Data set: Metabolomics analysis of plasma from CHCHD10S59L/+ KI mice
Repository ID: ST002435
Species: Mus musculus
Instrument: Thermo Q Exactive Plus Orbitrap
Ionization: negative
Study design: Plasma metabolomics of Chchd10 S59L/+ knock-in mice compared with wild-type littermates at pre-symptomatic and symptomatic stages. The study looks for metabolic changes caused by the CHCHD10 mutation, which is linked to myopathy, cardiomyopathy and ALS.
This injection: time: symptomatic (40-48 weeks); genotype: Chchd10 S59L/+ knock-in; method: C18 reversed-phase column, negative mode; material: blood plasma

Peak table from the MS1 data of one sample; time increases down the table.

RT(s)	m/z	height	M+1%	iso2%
533	616.311	2.2e5	44	-
533	245.103	2.1e5	-	-
533	279.026	1.8e5	-	-
534	400.083	3.1e5	-	-
534	584.285	3.0e5	38	-
534	231.040	1.8e5	-	-
534	325.022	5.9e5	15	-
534	385.118	3.9e5	17	-
534	273.008	3.2e5	-	-
534	407.100	2.8e5	19	-
534	318.005	9.6e5	12	-
534	391.136	9.2e5	-	-
534	331.039	4.9e5	14	-
534	304.026	4.5e5	20	-
534	256.119	1.7e5	-	-
534	317.118	1.6e5	-	-
534	211.037	6.5e5	11	-
534	129.091	5.0e5	-	-
534	109.065	3.5e5	-	-
534	253.023	3.2e5	-	-
534	294.989	3.2e5	18	-
535	359.125	8.6e5	21	-
535	413.118	3.4e5	19	-
535	264.055	2.4e5	-	-
535	96.968	2.2e5	-	-
535	275.008	1.9e5	-	-
535	294.103	1.6e5	-	-
535	290.010	3.2e5	-	-
535	385.992	2.2e5	-	-
535	370.157	2.1e5	-	-
535	392.139	1.8e5	-	-
535	240.085	1.7e5	-	-
536	61.987	3.6e5	-	-
536	393.010	2.2e5	-	-
536	201.076	2.0e5	-	-
536	258.038	2.0e5	-	-
536	243.124	2.0e5	-	-
536	285.146	1.5e5	-	-
536	301.130	1.7e5	-	-
537	299.114	1.9e5	17	-
